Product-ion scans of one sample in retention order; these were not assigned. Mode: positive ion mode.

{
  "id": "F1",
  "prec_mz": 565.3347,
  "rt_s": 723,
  "masses": [227.0875,282.2800,283.0507,286.8272,310.3127,333.2371,335.1096,371.1741,498.4467,565.3373],
  "heights": [7,7,6,6,8,6,6,6,6,100]
}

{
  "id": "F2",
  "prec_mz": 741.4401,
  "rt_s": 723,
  "masses": [81.0716,184.0750,264.2766,299.0649,355.0717,359.0249,603.5379,685.4557,737.4949,741.4428],
  "heights": [8,79,15,10,6,11,17,9,7,100]
}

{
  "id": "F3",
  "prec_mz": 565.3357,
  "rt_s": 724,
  "masses": [165.0524,193.0799,241.9263,282.2794,310.3139,313.1702,507.2782,526.1105,534.8386,565.3362],
  "heights": [6,6,7,13,14,6,6,6,6,100]
}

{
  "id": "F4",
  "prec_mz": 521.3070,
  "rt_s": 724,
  "masses": [167.1439,295.1628,323.1115,335.1831,395.2220,427.3314,481.3333,519.3112,519.4016,521.3083],
  "heights": [6,5,8,5,5,8,6,7,6,100]
}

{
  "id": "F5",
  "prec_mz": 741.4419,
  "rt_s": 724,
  "masses": [125.0000,184.0740,204.0844,264.2702,603.5413,604.5410,605.5419,646.0542,737.6209,741.4344],
  "heights": [12,90,9,9,22,12,9,9,9,100]
}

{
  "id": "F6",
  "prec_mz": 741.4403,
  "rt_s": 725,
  "masses": [179.0741,184.0733,185.0807,186.0742,193.1207,375.1715,503.1228,603.5403,739.4095,741.4402],
  "heights": [7,77,9,7,7,7,7,22,7,100]
}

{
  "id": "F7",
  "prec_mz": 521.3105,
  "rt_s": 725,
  "masses": [95.0869,181.1180,219.2117,281.1418,338.1017,427.0304,447.2121,478.3353,519.2979,521.3110],
  "heights": [6,6,7,8,8,6,7,6,10,100]
}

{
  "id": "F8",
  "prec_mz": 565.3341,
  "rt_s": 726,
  "masses": [172.0040,184.0748,279.1261,282.2836,310.3113,311.3144,395.1484,474.1297,502.3184,565.3380],
  "heights": [6,5,6,9,25,7,7,5,5,100]
}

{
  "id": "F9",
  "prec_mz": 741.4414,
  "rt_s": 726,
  "masses": [125.0025,138.0593,181.0848,184.0745,239.1007,282.2783,461.3503,603.5358,604.5223,741.4436],
  "heights": [14,7,10,100,8,9,7,16,7,74]
}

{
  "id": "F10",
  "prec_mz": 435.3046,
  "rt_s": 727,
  "masses": [163.0146,179.0033,184.0707,210.9830,217.0163,268.0923,269.0912,301.2063,433.2560,433.3051],
  "heights": [15,18,50,16,15,13,13,13,100,13]
}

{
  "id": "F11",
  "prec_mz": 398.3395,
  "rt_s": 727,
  "masses": [107.0891,139.1122,183.0193,184.0740,194.0929,197.0779,207.0999,212.2179,265.2719,379.3124],
  "heights": [11,11,11,100,13,10,12,17,16,25]
}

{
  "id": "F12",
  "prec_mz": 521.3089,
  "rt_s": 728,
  "masses": [143.0886,195.0291,197.0802,235.1309,275.0049,304.8355,481.2841,519.2609,519.2907,521.3096],
  "heights": [7,8,10,8,8,9,13,12,12,100]
}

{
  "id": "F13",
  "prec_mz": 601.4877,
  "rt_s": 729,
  "masses": [164.9854,179.0027,180.0057,195.0006,197.0094,210.9970,213.0078,229.0046,599.3345,601.4841],
  "heights": [13,22,16,21,25,15,19,25,18,100]
}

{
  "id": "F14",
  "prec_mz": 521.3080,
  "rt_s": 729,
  "masses": [181.0845,187.9973,190.9066,193.0038,233.1207,291.9631,295.1266,311.1498,345.1461,521.3091],
  "heights": [12,5,5,5,6,5,6,6,5,100]
}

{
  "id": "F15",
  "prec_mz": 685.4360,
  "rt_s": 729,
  "masses": [99.0817,111.0051,132.9909,167.0697,195.0978,295.9704,325.0005,355.0708,386.2660,685.4271],
  "heights": [13,13,11,12,11,15,13,13,12,100]
}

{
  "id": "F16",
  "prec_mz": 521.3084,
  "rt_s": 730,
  "masses": [163.0148,167.0386,178.1069,224.9199,256.2343,294.1833,307.0540,420.1956,486.4388,521.3105],
  "heights": [6,8,8,6,6,8,7,6,6,100]
}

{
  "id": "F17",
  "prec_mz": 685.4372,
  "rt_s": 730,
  "masses": [80.0242,123.1236,171.1023,184.0787,297.1740,355.0667,419.1989,425.7972,544.3782,685.4419],
  "heights": [14,10,10,14,15,11,10,13,10,100]
}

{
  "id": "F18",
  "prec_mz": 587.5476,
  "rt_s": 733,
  "masses": [133.0940,184.0726,186.0771,195.1044,210.0836,251.1216,253.0983,271.1179,488.3904,587.5518],
  "heights": [7,7,6,7,6,6,7,9,6,100]
}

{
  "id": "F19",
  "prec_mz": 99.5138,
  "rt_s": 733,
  "masses": [79.0026,80.0000,83.9985,88.0053,89.0026,93.0027,97.0107],
  "heights": [12,16,34,92,15,11,100]
}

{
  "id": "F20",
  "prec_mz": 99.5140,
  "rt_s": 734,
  "masses": [76.9343,79.0004,81.0573,88.0063,89.0048,97.0107,98.0078],
  "heights": [5,28,9,67,45,100,73]
}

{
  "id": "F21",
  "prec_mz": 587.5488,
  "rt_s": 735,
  "masses": [123.1163,184.0748,269.0996,284.2879,295.1573,314.3029,423.2089,585.4339,585.5457,587.5490],
  "heights": [3,7,5,3,4,3,4,3,3,100]
}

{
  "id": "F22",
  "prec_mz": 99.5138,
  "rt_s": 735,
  "masses": [76.9346,79.0005,79.9985,87.9638,88.0061,89.0019,97.0121,98.0050],
  "heights": [16,15,17,18,82,17,100,28]
}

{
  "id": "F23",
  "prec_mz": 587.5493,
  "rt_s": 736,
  "masses": [111.0846,211.0907,313.0898,317.8046,478.3336,497.3324,515.2593,585.2856,585.4637,587.5480],
  "heights": [3,4,3,3,4,3,3,5,3,100]
}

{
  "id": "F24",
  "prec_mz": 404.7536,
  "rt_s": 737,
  "masses": [168.9808,184.0716,222.0219,231.7913,264.2680,265.2673,313.2062,337.1645,403.1948,403.2423],
  "heights": [21,100,23,21,60,33,22,28,37,33]
}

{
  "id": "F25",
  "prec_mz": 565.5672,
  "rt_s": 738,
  "masses": [281.2978,282.2808,283.2849,299.3078,309.3265,310.3104,311.3147,312.3198,327.3376,565.5660],
  "heights": [19,81,25,8,14,100,13,4,13,53]
}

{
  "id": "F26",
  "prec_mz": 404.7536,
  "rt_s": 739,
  "masses": [112.9909,131.0049,155.0008,166.0518,184.0762,189.0068,262.2476,274.9974,281.0914,295.1911],
  "heights": [11,12,14,15,100,23,12,12,12,13]
}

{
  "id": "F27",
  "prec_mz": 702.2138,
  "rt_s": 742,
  "masses": [207.0347,223.0676,225.0465,281.0517,285.0100,299.0632,355.0695,356.0700,371.1016,445.1201],
  "heights": [45,60,40,43,65,63,40,41,100,46]
}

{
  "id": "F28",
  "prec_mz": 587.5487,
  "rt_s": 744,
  "masses": [87.0456,151.0770,184.0703,194.0894,205.1215,363.2450,367.1671,568.1255,575.9918,587.5487],
  "heights": [1,1,1,1,1,1,1,1,1,100]
}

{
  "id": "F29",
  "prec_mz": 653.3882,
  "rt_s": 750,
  "masses": [118.0907,119.0877,135.1257,184.0752,223.0965,282.2802,315.1427,650.4251,651.3049,653.3850],
  "heights": [8,4,4,22,4,8,5,4,4,100]
}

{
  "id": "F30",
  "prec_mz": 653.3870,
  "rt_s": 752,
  "masses": [184.0709,264.2680,282.2869,290.0836,324.3019,329.1557,407.3057,423.1985,651.5575,653.3868],
  "heights": [4,5,4,5,4,4,4,4,5,100]
}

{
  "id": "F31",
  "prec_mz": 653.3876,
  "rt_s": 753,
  "masses": [99.0460,183.0655,184.0740,282.2754,403.1953,565.5730,607.3964,650.4510,651.3936,653.3866],
  "heights": [4,5,6,4,4,3,3,4,5,100]
}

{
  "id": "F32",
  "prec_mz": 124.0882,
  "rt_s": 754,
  "masses": [83.0654,84.0677,84.9474,101.9532,102.9568,112.9533,115.9648,116.9748,124.0887],
  "heights": [3,2,3,2,4,2,9,21,100]
}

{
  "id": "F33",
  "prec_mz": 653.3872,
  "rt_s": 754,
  "masses": [184.0781,205.0910,228.1070,282.2815,303.1439,359.0280,607.3223,650.3929,651.3259,653.3906],
  "heights": [4,4,3,6,4,4,3,3,5,100]
}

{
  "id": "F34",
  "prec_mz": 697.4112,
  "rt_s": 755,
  "masses": [113.0667,140.0456,184.0799,191.1065,195.0993,219.1342,333.2058,676.6149,695.5397,697.4125],
  "heights": [5,6,4,5,5,4,5,4,5,100]
}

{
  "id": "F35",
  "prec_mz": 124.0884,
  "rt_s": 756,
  "masses": [83.0607,83.9380,98.9655,102.9438,105.9544,115.9279,115.9650,116.9739,124.0890],
  "heights": [1,1,1,1,3,2,25,17,100]
}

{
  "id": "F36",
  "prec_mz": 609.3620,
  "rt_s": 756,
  "masses": [126.0031,140.0492,171.0611,184.0757,199.0605,593.3266,606.3969,607.3299,607.3945,609.3616],
  "heights": [3,6,3,13,4,6,4,4,4,100]
}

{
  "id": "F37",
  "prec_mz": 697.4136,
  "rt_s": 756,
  "masses": [119.0905,133.0851,169.0830,209.0097,355.1762,625.3262,675.6033,676.6036,694.6133,697.4128],
  "heights": [4,3,4,3,3,4,6,4,8,100]
}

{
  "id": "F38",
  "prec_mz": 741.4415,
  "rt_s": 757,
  "masses": [170.0572,184.0756,186.0779,187.0823,228.1014,603.5563,604.5620,737.5918,738.5862,741.4374],
  "heights": [6,72,11,6,6,5,6,10,10,100]
}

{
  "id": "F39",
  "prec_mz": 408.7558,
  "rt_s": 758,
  "masses": [86.0985,125.0013,131.0020,153.0230,184.0755,185.0095,223.0924,264.2712,357.1874,407.2410],
  "heights": [26,19,48,22,100,26,19,87,25,27]
}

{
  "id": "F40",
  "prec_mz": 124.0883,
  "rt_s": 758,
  "masses": [92.9490,98.0998,102.9577,105.9553,106.0443,115.9662,116.9727,117.9725,122.1031,124.0879],
  "heights": [2,1,7,1,1,8,21,2,2,100]
}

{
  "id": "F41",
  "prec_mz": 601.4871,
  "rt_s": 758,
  "masses": [164.9859,179.0027,180.9816,184.0724,194.9987,197.0125,210.9952,213.0052,214.9850,601.4836],
  "heights": [15,17,20,14,28,19,13,13,17,100]
}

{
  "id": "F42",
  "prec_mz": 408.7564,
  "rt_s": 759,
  "masses": [163.0160,170.9942,174.9879,184.0774,185.0088,189.0048,203.0233,264.2674,339.1849,357.1898],
  "heights": [72,49,47,100,76,92,56,72,88,62]
}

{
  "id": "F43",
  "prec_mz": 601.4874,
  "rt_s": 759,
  "masses": [164.9874,179.0010,180.0044,180.9831,194.9983,196.9818,197.0113,210.9895,228.9990,601.4853],
  "heights": [23,73,22,20,25,25,28,21,27,100]
}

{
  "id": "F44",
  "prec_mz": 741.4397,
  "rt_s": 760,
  "masses": [125.0009,184.0755,185.0764,186.0774,187.0788,197.0133,299.0633,300.0653,359.0384,741.4403],
  "heights": [8,55,8,10,5,5,7,5,5,100]
}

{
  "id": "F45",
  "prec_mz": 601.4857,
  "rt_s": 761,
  "masses": [164.9875,179.0025,180.0051,194.9983,197.0109,198.9922,213.0079,229.0012,230.0040,601.4875],
  "heights": [20,38,7,19,25,9,37,9,13,100]
}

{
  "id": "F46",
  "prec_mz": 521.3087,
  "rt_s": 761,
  "masses": [164.0906,181.0926,183.1039,235.0948,253.0432,253.1315,299.0615,315.1441,519.2705,521.3099],
  "heights": [3,3,3,4,4,3,5,3,3,100]
}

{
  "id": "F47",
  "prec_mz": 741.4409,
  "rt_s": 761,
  "masses": [86.0978,125.0010,184.0750,185.0791,186.0806,207.0397,271.1568,737.5759,738.6024,741.4384],
  "heights": [5,5,43,5,6,4,4,9,10,100]
}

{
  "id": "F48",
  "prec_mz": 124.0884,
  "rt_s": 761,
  "masses": [83.9397,84.9475,98.9545,101.9494,115.9649,116.9735,122.0968,124.0881],
  "heights": [2,2,1,4,29,19,3,100]
}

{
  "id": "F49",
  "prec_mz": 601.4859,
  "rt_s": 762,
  "masses": [179.0014,180.9803,194.9959,197.0125,197.9750,198.9905,210.9902,213.0079,229.0009,601.4836],
  "heights": [49,15,25,17,9,10,10,13,19,100]
}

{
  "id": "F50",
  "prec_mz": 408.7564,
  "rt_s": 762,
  "masses": [86.0980,163.0155,184.0750,189.0076,203.0244,264.2743,341.1776,354.1979,357.1956,407.2031],
  "heights": [33,19,100,32,18,18,14,20,26,20]
}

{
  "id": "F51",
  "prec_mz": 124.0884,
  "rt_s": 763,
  "masses": [83.0604,83.9378,84.9461,92.9435,102.9561,105.9534,108.0898,115.9647,116.9724,124.0883],
  "heights": [2,1,1,2,4,3,1,23,16,100]
}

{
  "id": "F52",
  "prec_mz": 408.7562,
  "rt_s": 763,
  "masses": [140.9858,157.0145,184.0754,184.9861,185.0149,199.8525,213.0459,264.2717,357.1958,407.2119],
  "heights": [46,42,100,38,32,30,29,86,77,48]
}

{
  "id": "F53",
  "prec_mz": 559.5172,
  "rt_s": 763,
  "masses": [83.0837,93.0737,123.0410,238.1684,307.1074,311.1500,453.3127,557.2839,557.4922,559.5151],
  "heights": [5,6,6,6,6,7,5,13,7,100]
}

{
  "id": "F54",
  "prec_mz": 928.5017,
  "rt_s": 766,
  "masses": [184.0740,185.0790,305.9858,373.1198,577.5202,760.5851,761.5833,782.5751,882.4947,924.0124],
  "heights": [100,8,13,6,8,13,15,15,10,24]
}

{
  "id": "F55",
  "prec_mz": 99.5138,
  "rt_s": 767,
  "masses": [76.9343,79.0000,80.9974,88.0057,89.0033,90.0035,96.0126,97.0119,97.0880,98.0099],
  "heights": [6,22,6,53,30,5,6,100,6,48]
}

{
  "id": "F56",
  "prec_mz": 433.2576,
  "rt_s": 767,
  "masses": [125.0013,163.0170,179.0021,184.0765,191.0080,229.0390,265.0685,363.1937,393.2978,433.2556],
  "heights": [19,29,14,24,18,12,12,15,13,100]
}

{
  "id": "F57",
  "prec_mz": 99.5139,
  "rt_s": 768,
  "masses": [76.9343,79.0065,79.9965,80.9927,88.0054,89.0018,94.9967,97.0114,98.0096],
  "heights": [3,4,3,4,53,17,3,100,27]
}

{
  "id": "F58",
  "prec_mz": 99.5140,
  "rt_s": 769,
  "masses": [79.0003,88.0068,88.8772,89.0047,92.9514,97.0099,98.0059],
  "heights": [24,100,10,7,8,52,28]
}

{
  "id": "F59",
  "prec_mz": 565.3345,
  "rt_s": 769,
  "masses": [281.2980,282.2787,300.3048,308.3067,310.3127,311.3141,315.1414,563.2688,563.4119,565.3371],
  "heights": [6,25,4,3,28,9,3,3,4,100]
}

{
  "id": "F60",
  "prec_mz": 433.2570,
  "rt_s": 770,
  "masses": [83.0857,86.0985,152.9913,184.0708,187.0099,190.9984,237.0207,341.1724,360.1962,433.2562],
  "heights": [23,19,18,33,27,21,16,29,23,100]
}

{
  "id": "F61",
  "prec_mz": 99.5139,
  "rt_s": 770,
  "masses": [79.9999,84.9959,88.0045,89.0037,97.0108,98.0110],
  "heights": [12,11,44,77,100,48]
}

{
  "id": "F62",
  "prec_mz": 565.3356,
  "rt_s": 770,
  "masses": [97.0639,184.0736,281.2968,282.2796,309.3283,310.3131,311.3162,327.3641,563.3290,565.3340],
  "heights": [5,8,6,22,5,19,9,4,4,100]
}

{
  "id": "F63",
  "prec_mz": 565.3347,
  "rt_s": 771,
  "masses": [123.0420,243.2132,281.2956,282.2795,283.2883,309.3381,310.3134,311.3242,562.3304,565.3362],
  "heights": [4,3,4,24,4,7,33,6,3,100]
}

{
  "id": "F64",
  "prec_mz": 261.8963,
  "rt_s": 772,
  "masses": [184.8921,213.8885,229.1178,233.9039,238.0029,239.8968,246.0424,251.9065,260.2124,260.2252],
  "heights": [57,68,79,62,100,68,89,50,64,64]
}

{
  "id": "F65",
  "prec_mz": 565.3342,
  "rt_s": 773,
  "masses": [219.1343,281.2935,282.2804,283.2791,299.3114,309.3253,310.3122,311.3064,327.3293,565.3387],
  "heights": [3,4,26,9,7,7,17,3,3,100]
}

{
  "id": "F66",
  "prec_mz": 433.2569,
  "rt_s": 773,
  "masses": [124.9975,163.0162,171.0275,184.0771,186.9845,197.0140,267.0873,359.1949,431.1823,433.2571],
  "heights": [19,15,12,35,19,13,12,11,11,100]
}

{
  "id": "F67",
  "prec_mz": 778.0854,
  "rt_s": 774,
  "masses": [86.0981,146.9826,184.0745,577.5223,599.5007,693.9875,723.4918,736.0439,774.6030,775.5268],
  "heights": [23,60,100,20,22,38,25,18,22,14]
}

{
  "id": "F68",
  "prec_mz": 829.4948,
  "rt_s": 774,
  "masses": [146.9822,184.0748,185.0814,295.1550,447.2190,489.2351,773.5175,807.5816,827.7109,829.4964],
  "heights": [10,100,7,6,8,6,8,7,9,85]
}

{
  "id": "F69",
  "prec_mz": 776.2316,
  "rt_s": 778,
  "masses": [184.0744,223.0662,281.0539,285.0098,299.0624,355.0703,371.1012,373.1024,693.9887,772.5911],
  "heights": [100,13,14,18,28,22,34,16,21,14]
}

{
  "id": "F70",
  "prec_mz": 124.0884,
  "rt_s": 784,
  "masses": [83.0613,84.9500,92.9519,101.9533,105.9554,107.0640,115.9653,116.9736,118.9767,124.0883],
  "heights": [1,2,2,1,1,2,16,20,1,100]
}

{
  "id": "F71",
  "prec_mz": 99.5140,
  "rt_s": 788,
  "masses": [79.0012,79.9974,83.0823,84.9976,88.0054,89.0044,94.0012,97.0110,98.0085],
  "heights": [14,6,2,3,89,31,2,100,44]
}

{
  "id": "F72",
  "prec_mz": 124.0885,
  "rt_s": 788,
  "masses": [79.0549,83.0645,84.9482,92.9508,97.9570,101.9496,107.0619,115.9664,116.9725,124.0881],
  "heights": [2,3,3,2,2,4,2,34,41,100]
}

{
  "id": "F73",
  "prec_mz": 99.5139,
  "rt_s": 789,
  "masses": [79.0009,83.9978,84.9971,88.0063,89.0040,90.0041,97.0111,98.0067],
  "heights": [13,3,4,40,18,3,100,21]
}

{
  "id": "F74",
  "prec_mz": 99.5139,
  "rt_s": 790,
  "masses": [79.0003,80.0006,88.0052,89.0038,93.0030,96.0166,97.0112,98.0084],
  "heights": [8,6,51,26,8,2,100,69]
}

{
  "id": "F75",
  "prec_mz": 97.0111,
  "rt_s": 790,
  "masses": [79.0008,88.0052,97.0125],
  "heights": [18,70,100]
}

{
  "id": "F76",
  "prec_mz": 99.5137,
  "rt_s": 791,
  "masses": [79.0004,83.9977,84.9960,88.0059,89.0031,97.0117,98.0094],
  "heights": [14,9,3,52,21,100,42]
}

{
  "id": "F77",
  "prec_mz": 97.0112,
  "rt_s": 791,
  "masses": [78.9986,84.9455,88.0059,97.0101],
  "heights": [19,5,69,100]
}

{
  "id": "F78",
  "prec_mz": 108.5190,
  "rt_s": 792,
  "masses": [79.0016,84.0033,87.0100,88.0061,97.0114,98.0146,98.9631,106.0157,107.0172],
  "heights": [6,13,12,18,33,100,4,7,16]
}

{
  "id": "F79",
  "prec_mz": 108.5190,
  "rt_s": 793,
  "masses": [77.9984,79.0014,83.9318,85.0088,88.0055,97.0109,97.0387,98.0147,98.9505,106.0162],
  "heights": [6,3,3,5,25,18,6,100,2,4]
}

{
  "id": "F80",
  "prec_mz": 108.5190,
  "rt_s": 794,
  "masses": [75.0008,77.9996,86.0092,87.0047,88.0056,89.0061,96.0120,97.0115,98.0151,106.0144],
  "heights": [5,6,4,7,9,6,9,12,100,8]
}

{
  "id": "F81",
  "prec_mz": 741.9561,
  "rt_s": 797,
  "masses": [126.0579,144.0677,184.0765,186.0776,204.0867,252.2708,264.2719,282.2764,290.0893,630.6226],
  "heights": [19,20,28,50,95,16,100,20,60,23]
}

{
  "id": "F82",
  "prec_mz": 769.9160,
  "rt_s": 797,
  "masses": [80.0607,138.0579,144.0680,184.0762,186.0789,187.0831,204.0875,236.9887,264.2684,761.4023],
  "heights": [20,21,47,67,80,21,100,27,63,17]
}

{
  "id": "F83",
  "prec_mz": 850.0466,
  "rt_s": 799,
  "masses": [223.9733,227.9289,274.0786,527.5028,563.9676,567.7188,699.5645,807.9986,809.0093,850.0427],
  "heights": [6,16,7,7,7,8,6,100,11,17]
}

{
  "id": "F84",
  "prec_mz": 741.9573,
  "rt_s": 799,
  "masses": [126.0586,184.0738,186.0790,187.0833,204.0911,264.2708,282.2801,290.0894,366.1426,630.6277],
  "heights": [20,21,48,18,80,100,26,45,28,27]
}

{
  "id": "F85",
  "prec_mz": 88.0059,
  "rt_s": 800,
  "masses": [77.0054,77.9998,82.9986,86.0074,88.0058],
  "heights": [38,34,30,100,33]
}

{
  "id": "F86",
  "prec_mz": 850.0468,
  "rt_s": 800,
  "masses": [154.9994,184.0760,236.9595,245.9320,248.9136,449.9448,807.9995,809.0014,846.5472,850.0461],
  "heights": [6,13,7,6,8,7,100,22,7,12]
}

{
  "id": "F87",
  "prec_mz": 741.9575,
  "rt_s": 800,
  "masses": [126.0578,138.0547,144.0706,167.0349,184.0725,186.0776,204.0905,264.2677,290.0879,612.6080],
  "heights": [72,30,26,20,31,32,100,95,93,20]
}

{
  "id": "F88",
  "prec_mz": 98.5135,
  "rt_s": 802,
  "masses": [77.9996,79.0003,80.9959,82.0002,82.9992,83.9996,87.0058,88.0063,96.0108,97.0106],
  "heights": [26,8,3,4,3,7,100,19,74,55]
}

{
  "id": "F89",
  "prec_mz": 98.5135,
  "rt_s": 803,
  "masses": [78.0007,79.0007,82.9999,86.0089,87.0055,88.0071,88.9526,96.0106,97.0112],
  "heights": [14,4,4,2,100,21,2,64,22]
}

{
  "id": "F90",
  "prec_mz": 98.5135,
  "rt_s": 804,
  "masses": [78.0004,79.0024,82.9980,87.0053,88.0055,88.0260,95.0101,95.9807,96.0106,97.0122],
  "heights": [11,4,2,100,15,5,5,2,87,33]
}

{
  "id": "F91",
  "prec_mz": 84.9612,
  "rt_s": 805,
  "masses": [78.9987,84.9611],
  "heights": [5,100]
}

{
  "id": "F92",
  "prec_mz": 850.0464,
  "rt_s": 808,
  "masses": [175.9916,243.9381,319.9343,359.9527,543.9602,675.9833,724.5506,808.0040,808.9962,850.0530],
  "heights": [13,5,7,6,8,11,7,100,17,17]
}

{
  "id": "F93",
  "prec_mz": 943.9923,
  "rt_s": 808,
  "masses": [225.0211,232.9281,239.1120,341.3101,360.1700,392.0231,453.7026,602.6097,736.5432,943.9856],
  "heights": [28,49,31,30,27,26,26,27,27,100]
}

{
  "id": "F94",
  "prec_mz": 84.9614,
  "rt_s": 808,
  "masses": [79.5116,84.9610],
  "heights": [9,100]
}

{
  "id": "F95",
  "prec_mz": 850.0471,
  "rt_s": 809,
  "masses": [214.9197,227.9223,245.9350,299.9260,319.9350,675.9785,808.0043,808.9977,831.3436,850.0482],
  "heights": [8,8,10,16,11,10,100,18,7,18]
}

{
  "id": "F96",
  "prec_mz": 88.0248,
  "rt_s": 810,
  "masses": [77.0010,78.0012,79.0027,82.0003,82.9994,86.0075],
  "heights": [21,86,23,36,16,100]
}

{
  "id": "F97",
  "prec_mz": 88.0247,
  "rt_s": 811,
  "masses": [78.0000,79.9321,82.9977,85.0073,86.0074],
  "heights": [100,5,12,13,70]
}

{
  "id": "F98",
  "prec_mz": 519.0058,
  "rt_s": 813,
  "masses": [360.9245,406.7919,435.5087,435.8401,451.4984,453.9519,489.9131,498.4935,499.0042,507.4981],
  "heights": [17,12,15,12,12,16,13,100,20,88]
}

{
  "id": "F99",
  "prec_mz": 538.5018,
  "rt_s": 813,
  "masses": [214.9167,247.9435,386.9293,446.7607,454.9354,484.2289,498.4884,498.9870,507.4996,507.9997],
  "heights": [28,17,13,13,15,15,100,14,78,36]
}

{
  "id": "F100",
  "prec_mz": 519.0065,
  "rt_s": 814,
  "masses": [84.9596,395.4809,449.7891,451.4918,478.8776,498.4958,498.9970,507.5013,507.9951,509.9934],
  "heights": [14,16,21,38,12,100,33,94,17,17]
}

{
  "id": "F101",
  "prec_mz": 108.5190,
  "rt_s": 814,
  "masses": [77.0037,78.0006,82.9974,86.0085,87.0056,90.9060,96.0107,98.0164,99.9508,105.0178],
  "heights": [5,21,5,20,100,5,61,13,5,4]
}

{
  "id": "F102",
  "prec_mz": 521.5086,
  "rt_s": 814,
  "masses": [150.9683,214.9179,229.9242,335.0132,335.9355,489.4610,498.4928,498.9923,507.5011,507.9955],
  "heights": [10,9,18,9,8,8,54,24,100,17]
}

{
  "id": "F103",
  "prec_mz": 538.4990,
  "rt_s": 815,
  "masses": [229.9234,321.9232,395.4822,458.8078,490.5317,498.4917,499.0036,507.4978,507.9977,516.5074],
  "heights": [12,15,8,9,9,100,11,96,10,9]
}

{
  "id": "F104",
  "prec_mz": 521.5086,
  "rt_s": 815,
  "masses": [232.9356,247.9362,365.4334,480.4900,489.4861,498.4915,507.4980,508.0046,508.5020,516.5112],
  "heights": [36,26,25,30,26,100,81,33,24,28]
}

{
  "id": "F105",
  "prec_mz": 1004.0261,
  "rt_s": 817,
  "masses": [274.9539,347.9038,467.1736,772.1284,802.0588,808.5538,852.5184,922.0335,943.9895,944.9894],
  "heights": [16,13,16,13,12,13,16,20,100,24]
}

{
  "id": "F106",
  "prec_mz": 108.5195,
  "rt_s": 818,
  "masses": [77.0034,78.0005,82.9964,86.0076,87.0054,93.0210,95.0142,96.0110,97.0002,99.9489],
  "heights": [6,45,18,24,100,5,5,46,8,8]
}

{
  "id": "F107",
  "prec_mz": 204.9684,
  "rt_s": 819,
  "masses": [84.9621,128.9506,143.9993,144.9924,163.0053,176.9817,180.9820,182.9543,186.9634,204.9683],
  "heights": [70,33,40,74,100,20,38,24,29,21]
}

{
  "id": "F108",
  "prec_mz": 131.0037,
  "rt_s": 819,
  "masses": [78.9998,88.0039,89.9402,90.9036,97.0098,98.0073,110.0283,112.0707,121.9676,131.0022],
  "heights": [19,20,27,21,23,20,21,20,100,25]
}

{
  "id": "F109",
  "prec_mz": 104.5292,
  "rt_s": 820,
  "masses": [81.0155,87.0053,88.0055,88.0226,90.0214,94.0162,97.9953,99.0256],
  "heights": [22,15,22,32,100,26,17,52]
}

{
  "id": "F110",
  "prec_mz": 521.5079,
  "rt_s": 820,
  "masses": [217.0392,268.0005,382.3007,409.3590,413.7408,442.4903,483.8325,498.4857,499.0050,507.5016],
  "heights": [10,11,10,11,10,12,11,57,24,100]
}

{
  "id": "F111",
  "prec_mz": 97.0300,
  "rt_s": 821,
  "masses": [86.0076,87.0055,89.9418,90.9471,95.0103,97.0287],
  "heights": [24,100,9,16,15,18]
}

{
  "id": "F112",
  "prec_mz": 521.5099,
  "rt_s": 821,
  "masses": [121.9811,214.9200,250.9449,318.8083,321.9256,474.5142,498.4937,498.9919,507.4965,507.9956],
  "heights": [12,16,18,11,13,12,100,29,61,23]
}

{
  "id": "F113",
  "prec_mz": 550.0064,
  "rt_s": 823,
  "masses": [115.9626,117.9610,462.9749,519.0095,526.5110,526.9972,527.5021,527.9953,528.9968,536.9979],
  "heights": [29,17,21,33,38,100,19,35,24,19]
}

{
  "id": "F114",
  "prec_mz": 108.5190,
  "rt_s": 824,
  "masses": [78.0007,82.9979,86.0069,87.0060,96.0121,97.0023,97.0292,98.0149,99.9511,105.0157],
  "heights": [14,3,16,100,32,3,4,4,3,6]
}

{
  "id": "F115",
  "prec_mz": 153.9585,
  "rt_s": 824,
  "masses": [84.9618,112.9592,113.9645,115.9635,118.9430,130.9648,139.0699,141.0579,148.9767,148.9974],
  "heights": [36,31,29,31,24,100,24,23,67,24]
}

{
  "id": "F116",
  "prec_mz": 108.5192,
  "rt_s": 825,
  "masses": [77.9998,82.9965,86.0099,87.0057,90.9481,95.0144,96.0103,98.0226,99.9481,105.0158],
  "heights": [25,7,14,100,5,16,53,6,5,7]
}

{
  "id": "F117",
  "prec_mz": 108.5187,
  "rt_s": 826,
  "masses": [78.0012,86.0069,87.0055,95.0144,95.0329,96.0108,97.9926,98.0240,98.9890,99.9537],
  "heights": [44,33,100,7,6,71,6,8,9,7]
}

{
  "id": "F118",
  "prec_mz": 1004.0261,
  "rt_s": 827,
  "masses": [413.7799,584.3294,622.0248,656.5684,664.7004,671.5847,726.6465,836.1091,943.9954,945.0029],
  "heights": [6,8,10,6,7,6,5,5,100,36]
}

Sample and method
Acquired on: maXis 4G
Study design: Plasma from portal vein and peripheral blood of germ-free and specific-pathogen-free mice was profiled to see how the gut microbiota shapes circulating metabolites such as bile acids. Each sample was run undiluted and at 10x dilution.
Run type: blank
Study: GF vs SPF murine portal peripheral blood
